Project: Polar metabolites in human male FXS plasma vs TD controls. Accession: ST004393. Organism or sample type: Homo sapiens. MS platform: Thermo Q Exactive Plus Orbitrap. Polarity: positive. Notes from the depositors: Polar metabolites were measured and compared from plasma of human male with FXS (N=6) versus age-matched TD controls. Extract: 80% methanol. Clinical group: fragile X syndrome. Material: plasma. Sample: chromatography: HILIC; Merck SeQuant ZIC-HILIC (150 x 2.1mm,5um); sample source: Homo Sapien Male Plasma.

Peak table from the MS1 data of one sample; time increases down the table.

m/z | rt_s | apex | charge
282.119 | 199 | 7.4e4 | -
223.165 | 199 | 6.6e4 | -
143.040 | 199 | 6.4e4 | -
175.048 | 199 | 6.1e4 | -
258.170 | 199 | 5.7e4 | -
122.078 | 199 | 5.7e4 | -
200.092 | 199 | 5.4e4 | -
207.124 | 199 | 4.9e4 | -
99.056 | 200 | 1.6e5 | -
129.139 | 200 | 8.2e4 | -
182.092 | 200 | 7.4e4 | -
149.100 | 200 | 6.8e4 | -
178.109 | 200 | 6.7e4 | -
122.096 | 200 | 6.0e4 | -
228.134 | 200 | 5.9e4 | -
178.138 | 200 | 5.0e4 | -
205.097 | 200 | 4.5e4 | -
161.128 | 200 | 3.9e4 | -
114.103 | 202 | 1.5e5 | -
188.092 | 202 | 1.1e5 | -
205.064 | 202 | 1.1e5 | -
161.092 | 202 | 9.3e4 | -
245.149 | 202 | 8.0e4 | -
178.046 | 202 | 4.2e4 | -
175.108 | 203 | 6.1e4 | -
230.102 | 203 | 4.5e4 | -
116.090 | 203 | 4.0e4 | -
280.154 | 204 | 2.8e5 | 1
170.117 | 204 | 1.5e5 | -
160.076 | 204 | 1.3e5 | -
191.081 | 204 | 1.1e5 | -
209.092 | 204 | 1.1e5 | -
92.058 | 204 | 9.5e4 | -
200.058 | 204 | 6.6e4 | -
108.081 | 204 | 6.2e4 | -
257.960 | 204 | 5.5e4 | -
809.586 | 204 | 5.3e4 | -
198.112 | 204 | 3.9e4 | -
128.082 | 206 | 2.8e5 | -
118.091 | 206 | 1.1e5 | -
220.133 | 206 | 9.7e4 | -
222.112 | 206 | 8.2e4 | -
141.121 | 206 | 7.8e4 | -
174.149 | 206 | 5.2e4 | -
253.128 | 206 | 5.1e4 | -
193.108 | 206 | 4.8e4 | -
224.139 | 206 | 4.4e4 | -
106.106 | 207 | 1.7e5 | -
169.072 | 207 | 1.2e5 | -
299.132 | 207 | 9.0e4 | -
405.199 | 207 | 8.0e4 | -
106.053 | 207 | 7.7e4 | -
178.098 | 209 | 1.0e5 | -
122.085 | 209 | 7.7e4 | -
164.118 | 209 | 4.9e4 | -
277.095 | 209 | 4.1e4 | -
123.085 | 210 | 4.9e5 | -
179.119 | 210 | 2.0e5 | -
196.133 | 210 | 1.6e5 | -
119.086 | 210 | 1.0e5 | -
204.138 | 210 | 5.5e4 | -
207.076 | 210 | 4.1e4 | -
150.077 | 212 | 2.5e5 | -
201.123 | 212 | 1.9e5 | -
270.315 | 212 | 7.9e4 | -
223.108 | 212 | 6.4e4 | -
178.199 | 212 | 5.3e4 | -
206.129 | 212 | 5.3e4 | -
102.128 | 213 | 3.9e5 | -
126.103 | 213 | 3.8e5 | -
178.086 | 213 | 4.2e4 | -
255.243 | 214 | 7.9e4 | -
162.077 | 214 | 7.5e4 | -
158.173 | 214 | 6.0e4 | -
228.134 | 214 | 5.6e4 | -
154.072 | 214 | 4.9e4 | -
189.160 | 214 | 4.1e4 | -
206.067 | 214 | 4.0e4 | -
122.071 | 216 | 1.4e5 | -
120.044 | 216 | 5.4e4 | -
103.123 | 216 | 5.3e4 | -
100.051 | 216 | 5.0e4 | -
146.165 | 216 | 3.9e4 | -
89.060 | 216 | 3.2e4 | -
106.086 | 217 | 4.2e5 | -
178.116 | 217 | 1.5e5 | -
90.055 | 217 | 1.0e5 | -
160.062 | 217 | 5.5e4 | -
388.341 | 217 | 4.8e4 | -
93.045 | 219 | 2.8e5 | -
140.070 | 219 | 8.9e4 | -
182.084 | 219 | 8.6e4 | -
266.138 | 219 | 7.1e4 | -
193.154 | 219 | 6.9e4 | -
195.076 | 219 | 6.7e4 | -
137.107 | 219 | 5.5e4 | -
182.081 | 219 | 5.1e4 | -
144.138 | 219 | 4.9e4 | -
211.144 | 219 | 4.1e4 | -
156.138 | 219 | 3.8e4 | -
168.076 | 220 | 5.9e4 | -
117.074 | 220 | 4.4e4 | -
310.114 | 222 | 8.0e4 | -
149.128 | 222 | 7.7e4 | -
257.113 | 222 | 6.1e4 | -
308.085 | 222 | 5.9e4 | -
82.066 | 222 | 4.9e4 | -
150.091 | 222 | 4.2e4 | -
154.061 | 223 | 2.4e5 | -
178.133 | 223 | 1.6e5 | -
124.039 | 223 | 1.1e5 | -
286.103 | 223 | 8.5e4 | -
177.095 | 223 | 6.2e4 | -
94.930 | 223 | 5.8e4 | -
136.067 | 223 | 5.8e4 | -
104.111 | 223 | 5.4e4 | -
241.118 | 223 | 4.6e4 | -
84.056 | 225 | 5.3e4 | -
261.087 | 225 | 4.4e4 | -
234.185 | 225 | 4.3e4 | -
175.098 | 225 | 4.1e4 | -
226.118 | 225 | 4.1e4 | -
220.040 | 225 | 3.7e4 | -
150.077 | 226 | 2.3e5 | -
196.097 | 226 | 3.6e4 | -
257.980 | 227 | 2.0e5 | -
244.154 | 227 | 1.2e5 | -
219.170 | 227 | 9.5e4 | -
232.082 | 227 | 6.4e4 | -
87.044 | 227 | 5.0e4 | -
175.086 | 227 | 3.6e4 | -
134.060 | 229 | 4.6e5 | -
102.128 | 229 | 4.2e5 | -
137.046 | 229 | 1.2e5 | -
122.086 | 229 | 7.5e4 | -
229.154 | 229 | 5.6e4 | -
184.097 | 229 | 5.3e4 | -
206.154 | 229 | 4.5e4 | -
263.081 | 230 | 8.7e4 | -
170.092 | 230 | 5.9e4 | -
140.107 | 230 | 5.4e4 | -
91.095 | 230 | 5.0e4 | -
150.055 | 230 | 4.7e4 | -
189.160 | 230 | 4.3e4 | -
230.102 | 230 | 4.2e4 | -
222.149 | 230 | 4.0e4 | -
185.092 | 232 | 1.6e5 | -
114.128 | 232 | 1.1e5 | -
132.121 | 232 | 1.1e5 | -
206.081 | 232 | 9.1e4 | -
230.247 | 233 | 3.0e5 | -
180.088 | 233 | 1.3e5 | -
182.048 | 233 | 9.6e4 | -
241.093 | 233 | 8.6e4 | -
133.076 | 233 | 6.7e4 | -
242.284 | 233 | 6.7e4 | -
178.098 | 233 | 5.8e4 | -
164.118 | 233 | 5.4e4 | -
159.149 | 233 | 4.6e4 | -
133.079 | 233 | 4.5e4 | -
213.094 | 233 | 3.5e4 | -
206.117 | 235 | 9.9e4 | -
284.196 | 235 | 7.1e4 | -
196.108 | 235 | 6.1e4 | -
129.139 | 235 | 5.5e4 | -
214.107 | 235 | 4.7e4 | -
151.061 | 236 | 4.6e5 | -
170.064 | 236 | 1.0e5 | -
283.103 | 236 | 8.8e4 | -
312.130 | 236 | 7.1e4 | -
167.101 | 236 | 6.6e4 | -
238.118 | 236 | 6.4e4 | -
169.133 | 236 | 6.2e4 | -
156.102 | 236 | 6.0e4 | -
116.090 | 236 | 5.6e4 | -
335.130 | 236 | 4.8e4 | -
663.452 | 236 | 4.5e4 | -
240.102 | 238 | 3.2e5 | 1
138.066 | 238 | 1.4e5 | -
319.165 | 238 | 1.2e5 | -
89.108 | 238 | 9.7e4 | -
105.074 | 238 | 8.8e4 | -
100.051 | 238 | 6.7e4 | -
421.173 | 238 | 4.4e4 | -
169.061 | 239 | 2.5e5 | -
263.138 | 239 | 1.7e5 | -
178.133 | 239 | 1.3e5 | -
193.133 | 239 | 1.3e5 | -
215.103 | 239 | 9.4e4 | -
146.060 | 239 | 8.4e4 | -
147.055 | 239 | 7.7e4 | -
206.103 | 239 | 7.3e4 | -
227.139 | 239 | 5.4e4 | -
71.073 | 239 | 4.9e4 | -
248.077 | 239 | 4.7e4 | -
138.091 | 239 | 4.7e4 | -
109.076 | 240 | 1.7e5 | -
205.118 | 240 | 8.7e4 | -
108.081 | 240 | 7.9e4 | -
172.133 | 240 | 5.8e4 | -
